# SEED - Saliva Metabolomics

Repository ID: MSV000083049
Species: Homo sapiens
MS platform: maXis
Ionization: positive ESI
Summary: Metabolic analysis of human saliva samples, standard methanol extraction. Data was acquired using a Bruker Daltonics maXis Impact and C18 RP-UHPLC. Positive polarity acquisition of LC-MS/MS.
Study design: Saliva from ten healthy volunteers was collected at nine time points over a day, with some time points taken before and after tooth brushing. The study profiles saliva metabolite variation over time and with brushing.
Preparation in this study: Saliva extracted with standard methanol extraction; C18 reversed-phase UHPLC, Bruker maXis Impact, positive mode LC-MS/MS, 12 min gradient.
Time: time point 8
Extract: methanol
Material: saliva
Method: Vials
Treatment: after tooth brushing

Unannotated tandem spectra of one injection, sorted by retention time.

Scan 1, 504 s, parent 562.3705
| Peak m/z | Abund |
| :--- | :--- |
| 89.0615 | 1 |
| 133.0852 | 3 |
| 166.0902 | 1 |
| 333.1834 | 1 |
| 400.2886 | 1 |
| 501.3349 | 2 |
| 502.3467 | 1 |
| 559.1266 | 3 |
| 559.4071 | 1 |
| 559.5135 | 2 |
| 560.1300 | 4 |
| 560.4008 | 2 |
| 560.5250 | 2 |
| 562.3696 | 100 |

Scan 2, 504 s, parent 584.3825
| Peak m/z | Abund |
| :--- | :--- |
| 89.0594 | 4 |
| 97.1037 | 4 |
| 133.0869 | 6 |
| 166.0908 | 4 |
| 177.1159 | 6 |
| 558.0155 | 9 |
| 584.3803 | 100 |

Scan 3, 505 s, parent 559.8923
| Peak m/z | Abund |
| :--- | :--- |
| 89.0601 | 65 |
| 104.1087 | 74 |
| 133.0866 | 52 |
| 177.1142 | 86 |
| 281.1734 | 42 |
| 399.2807 | 95 |
| 501.3270 | 100 |

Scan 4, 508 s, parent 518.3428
| Peak m/z | Abund |
| :--- | :--- |
| 184.0742 | 5 |
| 184.8921 | 4 |
| 515.3623 | 8 |
| 518.3417 | 100 |

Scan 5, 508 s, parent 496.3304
| Peak m/z | Abund |
| :--- | :--- |
| 133.0889 | 3 |
| 135.1150 | 3 |
| 481.2585 | 3 |
| 496.3299 | 100 |

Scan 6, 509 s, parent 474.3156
| Peak m/z | Abund |
| :--- | :--- |
| 89.0587 | 6 |
| 90.9762 | 5 |
| 133.0837 | 6 |
| 184.8893 | 5 |
| 333.1906 | 5 |
| 471.3629 | 7 |
| 474.3171 | 100 |

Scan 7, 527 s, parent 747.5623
| Peak m/z | Abund |
| :--- | :--- |
| 86.0972 | 2 |
| 125.0006 | 2 |
| 184.0740 | 100 |
| 185.0769 | 8 |
| 186.0800 | 2 |
| 308.2965 | 3 |
| 310.3120 | 9 |
| 339.2900 | 3 |
| 563.4998 | 3 |
| 605.5511 | 14 |
| 606.5518 | 5 |
| 607.5624 | 2 |
| 744.5898 | 4 |
| 747.5583 | 53 |

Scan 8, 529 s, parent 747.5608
| Peak m/z | Abund |
| :--- | :--- |
| 125.0021 | 1 |
| 184.0743 | 100 |
| 185.0775 | 6 |
| 308.2940 | 4 |
| 310.3116 | 7 |
| 311.3165 | 2 |
| 339.2905 | 4 |
| 563.5015 | 3 |
| 605.5499 | 17 |
| 606.5531 | 4 |
| 607.5571 | 2 |
| 744.5879 | 4 |
| 745.5970 | 1 |
| 747.5592 | 89 |

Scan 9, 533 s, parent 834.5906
| Peak m/z | Abund |
| :--- | :--- |
| 184.0740 | 45 |
| 224.2384 | 9 |
| 236.2384 | 100 |
| 237.2417 | 19 |
| 254.2481 | 14 |
| 264.2693 | 74 |
| 265.2724 | 16 |
| 282.2796 | 13 |
| 474.4679 | 20 |
| 475.4716 | 7 |
| 492.4781 | 89 |
| 493.4819 | 33 |
| 816.5804 | 16 |
| 817.5893 | 10 |

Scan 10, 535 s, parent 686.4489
| Peak m/z | Abund |
| :--- | :--- |
| 123.0435 | 2 |
| 133.0876 | 2 |
| 184.0786 | 3 |
| 265.2504 | 2 |
| 266.2837 | 2 |
| 282.2795 | 2 |
| 325.2735 | 9 |
| 326.2734 | 2 |
| 339.2891 | 10 |
| 350.2427 | 3 |
| 377.2116 | 2 |
| 378.2820 | 2 |
| 684.4556 | 2 |
| 686.4479 | 100 |

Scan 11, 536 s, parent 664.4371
| Peak m/z | Abund |
| :--- | :--- |
| 89.0626 | 3 |
| 133.0845 | 3 |
| 138.0584 | 5 |
| 166.0912 | 3 |
| 184.0757 | 9 |
| 264.2708 | 7 |
| 311.2998 | 6 |
| 377.2155 | 4 |
| 506.4928 | 3 |
| 522.4912 | 9 |
| 523.4784 | 5 |
| 524.5051 | 19 |
| 525.5110 | 5 |
| 664.4363 | 100 |

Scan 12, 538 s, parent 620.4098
| Peak m/z | Abund |
| :--- | :--- |
| 331.9530 | 5 |
| 393.9725 | 10 |
| 413.9774 | 6 |
| 415.9710 | 7 |
| 455.9854 | 11 |
| 457.9819 | 5 |
| 475.9905 | 11 |
| 477.9891 | 23 |
| 540.0048 | 56 |
| 541.0125 | 5 |
| 558.0165 | 17 |
| 617.4762 | 15 |
| 618.4748 | 6 |
| 620.4108 | 100 |

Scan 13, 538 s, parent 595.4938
| Peak m/z | Abund |
| :--- | :--- |
| 81.0714 | 53 |
| 89.0606 | 53 |
| 133.0861 | 93 |
| 137.1338 | 75 |
| 144.0788 | 61 |
| 279.2309 | 100 |
| 297.2313 | 44 |
| 339.2434 | 84 |
| 391.3606 | 81 |
| 403.3606 | 41 |
| 559.4932 | 40 |
| 577.4764 | 86 |
| 578.4847 | 72 |

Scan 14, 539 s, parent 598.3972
| Peak m/z | Abund |
| :--- | :--- |
| 81.0707 | 1 |
| 95.0862 | 2 |
| 107.0853 | 2 |
| 133.0882 | 2 |
| 144.0782 | 1 |
| 297.2349 | 2 |
| 339.2488 | 2 |
| 391.3587 | 2 |
| 435.3551 | 1 |
| 541.4578 | 2 |
| 559.4695 | 2 |
| 577.4792 | 3 |
| 578.4822 | 1 |
| 598.3975 | 100 |

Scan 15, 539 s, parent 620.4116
| Peak m/z | Abund |
| :--- | :--- |
| 331.9557 | 10 |
| 351.9594 | 10 |
| 393.9724 | 20 |
| 413.9771 | 17 |
| 415.9728 | 17 |
| 455.9908 | 17 |
| 475.9959 | 21 |
| 477.9894 | 45 |
| 540.0062 | 100 |
| 541.0084 | 10 |
| 558.0162 | 40 |
| 617.4727 | 24 |
| 618.4765 | 18 |
| 620.4115 | 15 |

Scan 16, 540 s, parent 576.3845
| Peak m/z | Abund |
| :--- | :--- |
| 85.1003 | 1 |
| 89.0599 | 2 |
| 93.0678 | 1 |
| 133.0877 | 2 |
| 144.0763 | 1 |
| 177.1139 | 1 |
| 184.0733 | 1 |
| 261.1436 | 1 |
| 421.2469 | 1 |
| 479.3463 | 1 |
| 573.4402 | 2 |
| 573.4905 | 1 |
| 574.4661 | 1 |
| 576.3845 | 100 |

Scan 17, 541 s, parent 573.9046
| Peak m/z | Abund |
| :--- | :--- |
| 93.0707 | 100 |
| 370.9611 | 71 |

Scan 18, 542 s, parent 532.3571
| Peak m/z | Abund |
| :--- | :--- |
| 111.1198 | 1 |
| 133.0880 | 2 |
| 144.0799 | 2 |
| 177.1103 | 1 |
| 184.8871 | 1 |
| 282.2840 | 2 |
| 283.2646 | 1 |
| 529.4202 | 1 |
| 532.3578 | 100 |

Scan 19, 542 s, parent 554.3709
| Peak m/z | Abund |
| :--- | :--- |
| 225.0433 | 3 |
| 311.1517 | 3 |
| 550.6357 | 6 |
| 551.6311 | 84 |
| 552.6337 | 17 |
| 554.3702 | 100 |

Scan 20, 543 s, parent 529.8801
| Peak m/z | Abund |
| :--- | :--- |
| 133.0845 | 100 |
| 256.2638 | 48 |
| 286.1380 | 41 |
| 525.2831 | 39 |

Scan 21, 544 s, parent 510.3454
| Peak m/z | Abund |
| :--- | :--- |
| 89.0595 | 4 |
| 133.0867 | 3 |
| 256.2626 | 7 |
| 283.2645 | 5 |
| 510.3438 | 100 |

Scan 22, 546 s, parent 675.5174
| Peak m/z | Abund |
| :--- | :--- |
| 81.0709 | 3 |
| 184.0745 | 67 |
| 185.0771 | 5 |
| 264.2701 | 3 |
| 321.2426 | 10 |
| 377.2667 | 8 |
| 536.5016 | 8 |
| 538.5182 | 13 |
| 539.5233 | 4 |
| 561.4255 | 4 |
| 575.5087 | 3 |
| 576.5006 | 3 |
| 675.5176 | 100 |

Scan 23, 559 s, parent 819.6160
| Peak m/z | Abund |
| :--- | :--- |
| 146.9810 | 2 |
| 164.9216 | 2 |
| 184.0745 | 32 |
| 185.0775 | 3 |
| 186.0762 | 2 |
| 264.8481 | 2 |
| 577.5208 | 2 |
| 631.5646 | 5 |
| 632.5672 | 2 |
| 633.5797 | 4 |
| 762.5077 | 2 |
| 816.5759 | 2 |
| 816.7021 | 2 |
| 819.6144 | 100 |

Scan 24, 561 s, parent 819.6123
| Peak m/z | Abund |
| :--- | :--- |
| 146.9839 | 3 |
| 184.0738 | 48 |
| 185.0773 | 6 |
| 186.0811 | 1 |
| 264.8465 | 5 |
| 631.5652 | 8 |
| 632.5700 | 3 |
| 633.5798 | 3 |
| 757.5130 | 2 |
| 758.5390 | 1 |
| 762.4927 | 3 |
| 763.5017 | 1 |
| 817.5889 | 2 |
| 819.6160 | 100 |

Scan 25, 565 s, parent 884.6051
| Peak m/z | Abund |
| :--- | :--- |
| 264.2692 | 1 |
| 884.6050 | 100 |

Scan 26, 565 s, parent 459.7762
| Peak m/z | Abund |
| :--- | :--- |
| 85.0308 | 5 |
| 97.0271 | 6 |
| 176.9706 | 13 |
| 188.9705 | 9 |
| 200.9749 | 6 |
| 212.0615 | 7 |
| 218.9806 | 7 |
| 252.2720 | 13 |
| 264.2700 | 100 |
| 265.2718 | 22 |
| 280.9941 | 5 |
| 282.2809 | 13 |
| 339.2091 | 11 |
| 341.2058 | 12 |

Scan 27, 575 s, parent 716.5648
| Peak m/z | Abund |
| :--- | :--- |
| 184.0740 | 100 |
| 185.0769 | 4 |
| 252.2693 | 17 |
| 264.2694 | 83 |
| 265.2732 | 16 |
| 282.2800 | 15 |
| 506.4933 | 7 |
| 518.4927 | 23 |
| 519.4971 | 10 |
| 520.5076 | 6 |
| 536.5045 | 14 |
| 537.5083 | 6 |
| 577.5190 | 11 |
| 698.5536 | 6 |

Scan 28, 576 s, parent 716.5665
| Peak m/z | Abund |
| :--- | :--- |
| 184.0739 | 100 |
| 185.0767 | 4 |
| 252.2695 | 16 |
| 264.2696 | 71 |
| 265.2722 | 16 |
| 282.2802 | 12 |
| 506.4958 | 5 |
| 518.4932 | 14 |
| 519.4971 | 6 |
| 520.5062 | 4 |
| 536.5052 | 9 |
| 537.5076 | 4 |
| 577.5185 | 8 |
| 698.5561 | 4 |

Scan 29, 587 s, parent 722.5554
| Peak m/z | Abund |
| :--- | :--- |
| 86.0967 | 1 |
| 125.0006 | 1 |
| 184.0740 | 100 |
| 185.0774 | 6 |
| 538.5175 | 1 |
| 539.5222 | 4 |
| 720.5895 | 6 |
| 722.5536 | 59 |

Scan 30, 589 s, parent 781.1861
| Peak m/z | Abund |
| :--- | :--- |
| 146.9833 | 4 |
| 184.0739 | 62 |
| 223.0631 | 4 |
| 225.0473 | 3 |
| 285.0098 | 5 |
| 299.0636 | 6 |
| 355.0708 | 8 |
| 356.0718 | 7 |
| 357.0694 | 8 |
| 359.0266 | 4 |
| 361.0295 | 3 |
| 371.1010 | 3 |
| 373.0990 | 3 |
| 781.1857 | 100 |
